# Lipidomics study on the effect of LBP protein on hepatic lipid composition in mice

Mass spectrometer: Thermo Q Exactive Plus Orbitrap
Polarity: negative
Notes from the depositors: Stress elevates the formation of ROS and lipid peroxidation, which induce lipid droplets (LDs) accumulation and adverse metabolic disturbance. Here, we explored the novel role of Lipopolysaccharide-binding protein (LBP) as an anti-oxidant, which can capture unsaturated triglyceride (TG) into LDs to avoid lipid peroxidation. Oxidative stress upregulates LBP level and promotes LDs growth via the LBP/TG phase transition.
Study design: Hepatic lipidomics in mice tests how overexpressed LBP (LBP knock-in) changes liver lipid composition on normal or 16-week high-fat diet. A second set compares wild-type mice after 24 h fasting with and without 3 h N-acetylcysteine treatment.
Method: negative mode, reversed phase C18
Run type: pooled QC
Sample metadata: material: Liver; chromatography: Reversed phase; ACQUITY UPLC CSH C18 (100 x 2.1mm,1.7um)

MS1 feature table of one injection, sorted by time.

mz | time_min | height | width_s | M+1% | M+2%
348.8589 | 0.03 | 1.1e5 | 4 | - | -
252.9160 | 0.04 | 1.0e5 | 4 | - | -
225.8969 | 0.04 | 5.2e5 | 8 | 3 | 34
239.9491 | 0.04 | 4.1e5 | 8 | 8 | 36
200.8583 | 0.09 | 1.6e5 | 6 | - | -
215.8680 | 0.34 | 3.0e5 | 7 | - | -
217.8650 | 0.34 | 2.0e5 | 7 | - | -
229.9202 | 0.34 | 1.1e5 | 8 | - | -
205.8392 | 0.34 | 8.7e4 | 8 | - | -
207.8364 | 0.34 | 8.3e4 | 10 | - | -
231.9174 | 0.34 | 7.8e4 | 6 | - | -
212.9104 | 0.49 | 2.2e5 | 38 | - | -
242.9056 | 0.58 | 3.5e5 | 27 | - | -
287.9033 | 0.58 | 1.1e5 | 27 | - | -
274.8955 | 0.58 | 8.4e4 | 26 | - | -
215.8455 | 0.60 | 3.3e5 | 26 | - | -
303.8982 | 0.60 | 1.8e5 | 26 | - | -
228.8534 | 0.60 | 1.3e5 | 27 | - | -
243.9058 | 0.60 | 8.9e4 | 26 | - | -
243.9134 | 0.60 | 8.5e4 | 26 | - | -
201.8498 | 0.62 | 2.3e5 | 23 | - | -
300.7840 | 0.65 | 3.1e5 | 22 | - | -
216.8533 | 0.67 | 1.6e5 | 29 | - | -
260.8984 | 0.67 | 1.0e5 | 24 | - | -
417.8757 | 0.71 | 1.2e6 | 22 | 38 | 14
200.8513 | 0.71 | 8.0e5 | 24 | - | -
256.9061 | 0.71 | 1.9e5 | 24 | - | -
385.8858 | 0.71 | 1.0e5 | 20 | 37 | -
201.8585 | 0.74 | 1.1e6 | 26 | 4 | 3
299.7761 | 0.74 | 5.6e5 | 20 | - | -
259.9005 | 0.74 | 3.7e5 | 26 | - | -
312.8360 | 0.74 | 2.1e5 | 22 | 24 | 6
415.8813 | 0.74 | 1.9e5 | 20 | 32 | -
358.8259 | 0.74 | 1.2e5 | 22 | 39 | 16
401.8808 | 0.74 | 1.2e5 | 22 | - | -
301.7840 | 0.74 | 1.0e5 | 22 | - | -
283.7813 | 0.74 | 9.6e4 | 20 | - | -
202.8568 | 0.76 | 2.9e5 | 27 | 6 | -
326.8881 | 0.78 | 1.6e5 | 20 | 24 | 5
243.9528 | 0.80 | 7.6e4 | 30 | - | -
340.9400 | 0.83 | 5.4e5 | 22 | 27 | -
300.7760 | 0.83 | 1.5e5 | 20 | - | -
222.8404 | 0.83 | 1.4e5 | 24 | - | -
297.7816 | 0.83 | 8.8e4 | 22 | - | -
517.8007 | 0.83 | 8.0e4 | 19 | - | -
319.8169 | 0.87 | 9.8e5 | 8 | - | -
321.8138 | 0.87 | 9.3e5 | 8 | - | -
234.8196 | 0.87 | 7.1e5 | 5 | - | -
261.7751 | 0.87 | 4.4e5 | 9 | - | -
263.7721 | 0.87 | 4.3e5 | 10 | - | -
323.8108 | 0.87 | 3.4e5 | 8 | - | -
225.7980 | 0.87 | 2.9e5 | 4 | - | -
236.8168 | 0.87 | 2.5e5 | 5 | - | -
227.7951 | 0.87 | 1.7e5 | 4 | - | -
219.8324 | 0.87 | 1.7e5 | 4 | - | -
235.8197 | 0.87 | 1.6e5 | 5 | - | -
277.8745 | 0.87 | 1.1e5 | 23 | - | -
232.8250 | 0.87 | 7.8e4 | 5 | - | -
255.8218 | 0.89 | 4.2e5 | 5 | - | -
257.8190 | 0.89 | 4.1e5 | 5 | - | -
259.8158 | 0.89 | 1.6e5 | 5 | - | -
219.8450 | 0.89 | 1.2e5 | 7 | - | -
209.8333 | 0.92 | 6.8e5 | 5 | - | -
220.8138 | 0.92 | 6.2e5 | 5 | - | -
215.8680 | 0.92 | 1.8e5 | 5 | - | -
594.2421 | 0.92 | 1.3e5 | 5 | - | -
300.0373 | 0.94 | 5.7e5 | 6 | - | -
203.7986 | 0.94 | 5.3e5 | 6 | - | -
200.8049 | 0.94 | 5.0e5 | 6 | - | -
275.8240 | 0.94 | 3.6e5 | 4 | - | -
273.8270 | 0.94 | 3.4e5 | 4 | - | -
325.1071 | 0.94 | 2.7e5 | 5 | - | -
221.8883 | 0.94 | 2.3e5 | 6 | - | -
219.8913 | 0.94 | 2.2e5 | 5 | - | -
628.1770 | 0.94 | 2.1e5 | 6 | - | -
441.0919 | 0.94 | 2.0e5 | 6 | - | -
258.0624 | 0.94 | 1.9e5 | 5 | - | -
296.6167 | 0.94 | 1.4e5 | 6 | - | -
217.8650 | 0.94 | 1.0e5 | 5 | - | -
342.9872 | 0.96 | 1.5e6 | 6 | 21 | -
666.3187 | 0.96 | 9.3e5 | 5 | 39 | -
530.2793 | 0.96 | 7.7e5 | 8 | 21 | -
321.0435 | 0.96 | 7.5e5 | 7 | 16 | -
392.0881 | 0.96 | 6.6e5 | 6 | - | -
231.9313 | 0.96 | 6.4e5 | 6 | - | -
408.0829 | 0.96 | 6.0e5 | 5 | - | -
237.0911 | 0.96 | 5.1e5 | 8 | - | -
427.1793 | 0.96 | 5.1e5 | 8 | - | -
510.2528 | 0.96 | 4.3e5 | 8 | - | -
303.0498 | 0.96 | 4.0e5 | 6 | - | -
286.0599 | 0.96 | 3.8e5 | 8 | - | -
500.2682 | 0.96 | 3.5e5 | 9 | - | -
254.0337 | 0.96 | 2.8e5 | 6 | - | -
242.0668 | 0.96 | 2.1e5 | 8 | - | -
539.1381 | 0.96 | 2.0e5 | 5 | - | -
361.0921 | 0.96 | 1.8e5 | 6 | - | -
202.0350 | 0.96 | 1.4e5 | 8 | - | -
205.9215 | 0.96 | 9.9e4 | 5 | - | -
305.9178 | 0.98 | 1.4e6 | 4 | - | -
249.0218 | 0.98 | 9.8e5 | 8 | - | -
341.1087 | 0.98 | 9.0e5 | 9 | - | -
496.2738 | 0.98 | 8.6e5 | 8 | 26 | 21
226.9959 | 0.98 | 8.5e5 | 5 | - | -
517.2833 | 0.98 | 7.3e5 | 8 | 21 | -
251.9512 | 0.98 | 4.9e5 | 4 | - | -
418.0003 | 0.98 | 4.5e5 | 5 | - | -
549.1672 | 0.98 | 4.0e5 | 9 | - | -
431.1113 | 0.98 | 3.9e5 | 5 | - | -
637.2835 | 0.98 | 3.8e5 | 6 | - | -
248.1136 | 0.98 | 3.3e5 | 6 | - | -
267.9442 | 0.98 | 3.2e5 | 4 | - | -
1029.5757 | 0.98 | 2.9e5 | 8 | 65 | -
221.0663 | 0.98 | 2.9e5 | 8 | - | -
328.9623 | 0.98 | 2.8e5 | 5 | - | -
242.0791 | 0.98 | 2.8e5 | 9 | - | -
275.0540 | 0.98 | 2.6e5 | 8 | - | -
206.0454 | 0.98 | 2.4e5 | 8 | - | -
208.0645 | 0.98 | 2.1e5 | 8 | - | -
401.0500 | 0.98 | 2.0e5 | 6 | - | -
223.0754 | 0.98 | 1.6e5 | 6 | - | -
452.1187 | 0.98 | 1.6e5 | 5 | - | -
451.1207 | 0.98 | 1.5e5 | 9 | - | -
352.1226 | 0.98 | 1.3e5 | 11 | - | -
323.0882 | 1.00 | 1.4e6 | 9 | 17 | -
404.9662 | 1.00 | 1.2e6 | 5 | - | -
406.9633 | 1.00 | 1.1e6 | 5 | - | -
347.0591 | 1.00 | 8.7e5 | 6 | - | -
661.2815 | 1.00 | 8.3e5 | 6 | 44 | -
335.0607 | 1.00 | 6.9e5 | 6 | - | -
334.0811 | 1.00 | 5.8e5 | 6 | - | -
572.2441 | 1.00 | 5.6e5 | 6 | - | -
208.9848 | 1.00 | 5.3e5 | 5 | - | -
262.1295 | 1.00 | 5.0e5 | 8 | - | -
209.0662 | 1.00 | 4.5e5 | 8 | - | -
272.9997 | 1.00 | 4.4e5 | 6 | - | -
429.1261 | 1.00 | 3.9e5 | 8 | - | -
484.2738 | 1.00 | 3.8e5 | 8 | - | -
574.2402 | 1.00 | 3.8e5 | 4 | - | -
282.0841 | 1.00 | 3.6e5 | 9 | - | -
588.2180 | 1.00 | 3.6e5 | 6 | - | -
397.1156 | 1.00 | 3.3e5 | 8 | - | -
276.0407 | 1.00 | 3.2e5 | 5 | - | -
244.0591 | 1.00 | 2.5e5 | 8 | - | -
580.2564 | 1.00 | 2.5e5 | 9 | - | -
360.0582 | 1.00 | 2.3e5 | 5 | - | -
433.9742 | 1.00 | 2.3e5 | 8 | - | -
414.0703 | 1.00 | 2.2e5 | 5 | - | -
323.1243 | 1.00 | 2.2e5 | 9 | - | -
415.2316 | 1.00 | 2.1e5 | 9 | - | -
253.0926 | 1.00 | 2.0e5 | 9 | - | -
322.1147 | 1.00 | 1.8e5 | 4 | - | -
224.0558 | 1.00 | 1.6e5 | 6 | - | -
263.0420 | 1.00 | 1.6e5 | 13 | - | -
386.1313 | 1.00 | 1.5e5 | 9 | - | -
380.0659 | 1.00 | 1.5e5 | 8 | - | -
320.0076 | 1.00 | 1.3e5 | 8 | - | -
231.1234 | 1.02 | 1.4e6 | 8 | - | -
474.1469 | 1.02 | 1.4e6 | 6 | 26 | 32
286.9778 | 1.02 | 1.4e6 | 6 | - | -
345.0969 | 1.02 | 1.2e6 | 5 | - | -
440.1627 | 1.02 | 1.0e6 | 5 | - | -
366.1088 | 1.02 | 9.3e5 | 6 | - | -
362.1204 | 1.02 | 7.2e5 | 4 | - | -
311.0495 | 1.02 | 7.1e5 | 8 | - | -
506.2752 | 1.02 | 6.7e5 | 6 | 42 | -
298.0224 | 1.02 | 5.7e5 | 5 | - | -
674.3652 | 1.02 | 5.0e5 | 5 | - | -
327.0235 | 1.02 | 4.9e5 | 13 | - | -
337.0946 | 1.02 | 4.9e5 | 5 | - | -
323.0594 | 1.02 | 4.4e5 | 8 | - | -
202.1080 | 1.02 | 4.3e5 | 6 | - | -
455.1018 | 1.02 | 4.1e5 | 8 | - | -
442.1595 | 1.02 | 4.0e5 | 5 | - | -
677.2554 | 1.02 | 4.0e5 | 8 | - | -
229.1077 | 1.02 | 4.0e5 | 8 | - | -
453.2118 | 1.02 | 3.6e5 | 6 | - | -
398.1850 | 1.02 | 3.4e5 | 7 | - | -
340.9600 | 1.02 | 3.3e5 | 8 | - | -
650.2603 | 1.02 | 3.3e5 | 5 | - | -
334.0747 | 1.02 | 3.2e5 | 5 | - | -
588.1913 | 1.02 | 2.5e5 | 6 | - | -
219.0134 | 1.02 | 2.2e5 | 8 | - | -
407.2068 | 1.02 | 2.0e5 | 11 | - | -
411.1064 | 1.02 | 1.9e5 | 9 | - | -
437.2170 | 1.02 | 1.9e5 | 11 | - | -
203.0181 | 1.02 | 1.9e5 | 7 | - | -
327.9698 | 1.02 | 1.7e5 | 5 | - | -
283.1550 | 1.02 | 1.7e5 | 9 | - | -
623.3045 | 1.02 | 1.7e5 | 5 | - | -
239.0773 | 1.02 | 1.4e5 | 12 | - | -
228.1602 | 1.02 | 1.2e5 | 21 | - | -
216.0067 | 1.02 | 1.0e5 | 16 | - | -
279.0890 | 1.04 | 1.4e6 | 5 | - | -
344.1347 | 1.04 | 1.2e6 | 5 | - | -
450.1918 | 1.04 | 1.2e6 | 8 | 26 | -
277.0734 | 1.04 | 8.6e5 | 31 | - | -
404.1860 | 1.04 | 5.6e5 | 8 | - | -
413.2180 | 1.04 | 5.3e5 | 16 | 31 | -
299.0982 | 1.04 | 5.3e5 | 10 | - | -
277.1225 | 1.04 | 5.2e5 | 5 | 27 | 33
253.0504 | 1.04 | 4.4e5 | 7 | - | -
374.1755 | 1.04 | 4.2e5 | 8 | - | -
207.9682 | 1.04 | 4.1e5 | 9 | - | -
220.0821 | 1.04 | 3.9e5 | 11 | - | -
265.1442 | 1.04 | 3.8e5 | 7 | - | -
574.2914 | 1.04 | 3.4e5 | 7 | - | -
343.9434 | 1.04 | 3.1e5 | 5 | - | -
429.2131 | 1.04 | 3.1e5 | 16 | - | -
214.0481 | 1.04 | 3.0e5 | 10 | 23 | -
427.1971 | 1.04 | 2.8e5 | 17 | - | -
259.9820 | 1.04 | 2.7e5 | 4 | - | -
351.0346 | 1.04 | 2.5e5 | 9 | - | -
347.1101 | 1.04 | 2.3e5 | 4 | - | -
338.1439 | 1.04 | 2.2e5 | 7 | - | -
339.1408 | 1.04 | 2.1e5 | 8 | - | -
369.1336 | 1.04 | 2.1e5 | 7 | - | -
596.2306 | 1.04 | 2.0e5 | 7 | - | -
471.0759 | 1.04 | 2.0e5 | 10 | - | -
296.1136 | 1.04 | 1.9e5 | 9 | - | -
271.0698 | 1.04 | 1.9e5 | 5 | - | -
312.0947 | 1.04 | 1.9e5 | 11 | - | -
206.1029 | 1.04 | 1.7e5 | 12 | - | -
440.1955 | 1.04 | 1.7e5 | 4 | - | -
301.2193 | 1.04 | 1.6e5 | 13 | - | -
292.1402 | 1.04 | 1.6e5 | 12 | - | -
416.1424 | 1.04 | 1.4e5 | 14 | - | -
578.3192 | 1.04 | 1.4e5 | 8 | - | -
281.1393 | 1.04 | 1.3e5 | 9 | - | -
484.1759 | 1.06 | 1.4e6 | 8 | 23 | -
298.1150 | 1.06 | 1.4e6 | 8 | - | -
310.1143 | 1.06 | 1.3e6 | 8 | - | -
438.1703 | 1.06 | 8.8e5 | 8 | 19 | -
620.2976 | 1.06 | 8.2e5 | 7 | 27 | -
369.2280 | 1.06 | 6.3e5 | 11 | 32 | 26
266.0881 | 1.06 | 5.3e5 | 8 | - | -
225.0611 | 1.06 | 5.0e5 | 10 | - | -
684.3945 | 1.06 | 4.9e5 | 8 | - | -
362.2084 | 1.06 | 4.8e5 | 7 | - | -
283.0608 | 1.06 | 4.6e5 | 9 | - | -
236.0208 | 1.06 | 4.3e5 | 9 | - | -
470.2984 | 1.06 | 4.1e5 | 8 | - | -
450.2240 | 1.06 | 4.0e5 | 9 | - | -
420.1808 | 1.06 | 3.8e5 | 5 | - | -
666.2345 | 1.06 | 3.2e5 | 8 | - | -
264.0279 | 1.06 | 3.1e5 | 9 | - | -
255.0661 | 1.06 | 3.0e5 | 8 | - | -
552.2134 | 1.06 | 3.0e5 | 9 | - | -
300.1020 | 1.06 | 2.8e5 | 5 | - | -
264.9342 | 1.06 | 2.6e5 | 8 | - | -
545.2756 | 1.06 | 2.4e5 | 7 | - | -
361.2020 | 1.06 | 2.4e5 | 11 | - | -
348.1383 | 1.06 | 2.2e5 | 5 | - | -
310.1506 | 1.06 | 2.0e5 | 8 | - | -
359.9178 | 1.06 | 1.9e5 | 7 | - | -
380.1573 | 1.06 | 1.9e5 | 5 | - | -
248.9604 | 1.06 | 1.8e5 | 7 | - | -
348.8956 | 1.06 | 1.8e5 | 11 | - | -
427.9048 | 1.06 | 1.6e5 | 5 | - | -
332.1283 | 1.06 | 1.5e5 | 7 | - | -
225.1128 | 1.06 | 1.4e5 | 13 | - | -
631.3464 | 1.06 | 1.3e5 | 8 | - | -
638.3888 | 1.06 | 1.2e5 | 7 | - | -
260.0571 | 1.06 | 1.2e5 | 9 | - | -
387.2387 | 1.06 | 9.0e4 | 7 | - | -
242.1759 | 1.09 | 5.7e5 | 11 | 15 | -
257.0824 | 1.09 | 5.7e5 | 7 | 23 | -
216.0306 | 1.09 | 3.7e5 | 9 | - | -
393.2289 | 1.09 | 3.5e5 | 11 | - | -
408.2136 | 1.09 | 3.4e5 | 8 | - | -
267.1600 | 1.09 | 3.1e5 | 15 | - | -
302.1004 | 1.09 | 3.0e5 | 12 | - | -
248.0538 | 1.09 | 3.0e5 | 9 | - | -
404.2190 | 1.09 | 2.7e5 | 8 | - | -
301.1078 | 1.09 | 2.4e5 | 12 | - | -
287.0439 | 1.09 | 2.3e5 | 9 | - | -
335.1103 | 1.09 | 2.3e5 | 7 | - | -
313.1194 | 1.09 | 2.1e5 | 8 | - | -
280.9082 | 1.09 | 2.1e5 | 11 | - | -
276.0771 | 1.09 | 2.0e5 | 28 | - | -
343.1397 | 1.09 | 2.0e5 | 7 | - | -
317.1536 | 1.09 | 2.0e5 | 8 | - | -
313.2021 | 1.09 | 1.8e5 | 9 | - | -
473.2980 | 1.09 | 1.7e5 | 7 | - | -
682.2073 | 1.09 | 1.6e5 | 9 | - | -
251.9947 | 1.09 | 1.5e5 | 11 | - | -
232.0434 | 1.09 | 1.5e5 | 11 | - | -
627.3738 | 1.09 | 1.4e5 | 5 | - | -
409.2231 | 1.09 | 1.4e5 | 20 | - | -
601.3005 | 1.09 | 1.4e5 | 7 | - | -
276.0853 | 1.09 | 1.3e5 | 9 | - | -
549.3074 | 1.09 | 1.3e5 | 9 | - | -
455.2285 | 1.09 | 9.1e4 | 7 | - | -
285.0308 | 1.09 | 8.6e4 | 24 | - | -
391.2126 | 1.11 | 1.1e6 | 9 | 26 | -
267.0662 | 1.11 | 9.9e5 | 9 | 19 | -
201.0375 | 1.11 | 3.3e5 | 19 | - | -
201.1127 | 1.11 | 3.1e5 | 13 | - | -
213.1128 | 1.11 | 3.1e5 | 13 | - | -
559.2297 | 1.11 | 2.6e5 | 9 | 29 | -
263.0973 | 1.11 | 2.4e5 | 9 | - | -
230.0643 | 1.11 | 1.9e5 | 20 | - | -
532.2973 | 1.11 | 1.9e5 | 9 | - | -
389.1965 | 1.11 | 1.9e5 | 9 | - | -
531.2992 | 1.11 | 1.8e5 | 16 | - | -
435.2386 | 1.11 | 1.5e5 | 8 | - | -
469.2805 | 1.11 | 1.5e5 | 12 | - | -
523.2831 | 1.11 | 1.5e5 | 7 | - | -
511.3276 | 1.11 | 1.4e5 | 9 | - | -
464.3020 | 1.11 | 1.2e5 | 9 | - | -
423.2750 | 1.11 | 1.2e5 | 9 | - | -
432.8572 | 1.11 | 1.2e5 | 8 | - | -
251.1286 | 1.11 | 1.1e5 | 7 | - | -
263.1286 | 1.11 | 1.0e5 | 9 | - | -
519.2785 | 1.11 | 9.8e4 | 8 | - | -
232.0048 | 1.11 | 9.8e4 | 7 | - | -
587.3442 | 1.11 | 9.5e4 | 11 | - | -
510.2283 | 1.11 | 8.8e4 | 5 | - | -
425.1814 | 1.11 | 8.6e4 | 9 | - | -
475.2677 | 1.13 | 8.2e5 | 11 | 31 | -
489.2256 | 1.13 | 3.8e5 | 9 | 29 | -
679.3701 | 1.13 | 3.2e5 | 12 | 42 | -
349.2020 | 1.13 | 2.3e5 | 16 | - | -
473.2525 | 1.13 | 2.0e5 | 7 | 37 | -
487.3066 | 1.13 | 1.9e5 | 11 | 46 | -
364.8695 | 1.13 | 1.9e5 | 11 | - | -
411.2025 | 1.13 | 1.5e5 | 11 | - | -
426.1455 | 1.13 | 1.5e5 | 8 | - | -
227.1285 | 1.13 | 1.4e5 | 22 | - | -
543.3182 | 1.13 | 1.3e5 | 8 | - | -
489.3225 | 1.13 | 1.3e5 | 9 | - | -
221.1179 | 1.13 | 1.1e5 | 15 | - | -
325.2019 | 1.13 | 1.1e5 | 16 | - | -
651.4117 | 1.13 | 1.1e5 | 9 | - | -
217.0117 | 1.13 | 1.0e5 | 16 | - | -
285.1131 | 1.13 | 9.9e4 | 9 | - | -
241.1443 | 1.13 | 9.0e4 | 12 | - | -
539.3228 | 1.13 | 9.0e4 | 9 | - | -
558.3114 | 1.13 | 8.8e4 | 8 | - | -
278.0768 | 1.13 | 7.9e4 | 23 | - | -
393.2646 | 1.15 | 1.0e6 | 11 | 28 | -
577.3387 | 1.15 | 8.2e5 | 9 | 25 | -
420.2504 | 1.15 | 7.6e5 | 8 | 27 | -
351.2176 | 1.15 | 4.0e5 | 16 | - | -
377.2333 | 1.15 | 3.6e5 | 12 | 21 | -
458.2032 | 1.15 | 3.3e5 | 12 | - | -
327.2176 | 1.15 | 2.9e5 | 16 | 19 | -
253.0866 | 1.15 | 2.3e5 | 9 | - | -
575.2042 | 1.15 | 2.2e5 | 9 | - | -
367.2126 | 1.15 | 1.8e5 | 16 | - | -
229.1442 | 1.15 | 1.7e5 | 16 | - | -
471.3123 | 1.15 | 1.6e5 | 16 | - | -
567.2948 | 1.15 | 1.4e5 | 15 | - | -
412.1975 | 1.15 | 1.3e5 | 7 | - | -
513.3431 | 1.15 | 1.2e5 | 9 | - | -
502.2294 | 1.15 | 1.2e5 | 8 | - | -
413.1949 | 1.15 | 1.2e5 | 8 | - | -
281.1076 | 1.15 | 1.1e5 | 17 | - | -
223.1336 | 1.15 | 1.1e5 | 16 | - | -
477.2262 | 1.15 | 1.0e5 | 7 | - | -
243.1599 | 1.15 | 1.0e5 | 16 | - | -
572.1808 | 1.15 | 9.5e4 | 12 | - | -
509.3121 | 1.15 | 9.1e4 | 9 | - | -
463.3067 | 1.15 | 8.4e4 | 15 | - | -
497.3125 | 1.15 | 8.2e4 | 15 | - | -
488.2379 | 1.15 | 8.1e4 | 14 | - | -
534.2275 | 1.18 | 1.0e6 | 11 | 35 | 7
353.2333 | 1.18 | 8.2e5 | 15 | 19 | -
374.2446 | 1.18 | 4.7e5 | 8 | 22 | -
464.2766 | 1.18 | 2.3e5 | 9 | - | -
331.1914 | 1.18 | 2.2e5 | 15 | 33 | -
681.3856 | 1.18 | 1.7e5 | 12 | - | -
375.2177 | 1.18 | 1.4e5 | 16 | - | -
409.1864 | 1.18 | 1.1e5 | 11 | - | -
296.8821 | 1.18 | 1.1e5 | 14 | - | -
596.3222 | 1.18 | 1.1e5 | 11 | - | -
244.9683 | 1.18 | 1.1e5 | 19 | - | -
377.1970 | 1.18 | 1.0e5 | 14 | - | -
439.2699 | 1.18 | 9.4e4 | 8 | - | -
355.2490 | 1.18 | 9.1e4 | 14 | - | -
236.0782 | 1.20 | 9.1e5 | 11 | 7 | 10
501.3228 | 1.20 | 7.6e5 | 12 | 34 | -
304.0470 | 1.20 | 2.2e5 | 11 | - | -
255.1599 | 1.20 | 2.1e5 | 11 | - | -
540.2731 | 1.20 | 2.0e5 | 16 | - | -
253.1444 | 1.20 | 1.4e5 | 14 | - | -
815.5685 | 1.20 | 1.3e5 | 11 | - | -
261.1495 | 1.20 | 1.2e5 | 9 | - | -
580.3269 | 1.20 | 1.0e5 | 23 | - | -
473.2034 | 1.20 | 9.9e4 | 9 | - | -
395.2069 | 1.20 | 9.3e4 | 15 | - | -
499.3075 | 1.22 | 1.5e6 | 15 | 34 | -
267.1138 | 1.22 | 9.3e5 | 11 | 16 | -
459.2029 | 1.22 | 3.0e5 | 12 | 28 | -
628.3258 | 1.22 | 1.1e5 | 15 | - | -
503.2288 | 1.22 | 9.8e4 | 13 | - | -
333.2071 | 1.24 | 2.1e5 | 24 | 26 | -
395.2440 | 1.24 | 1.7e5 | 14 | - | -
497.3486 | 1.24 | 1.4e5 | 10 | - | -
465.3219 | 1.24 | 1.2e5 | 13 | - | -
601.2475 | 1.24 | 1.2e5 | 19 | - | -
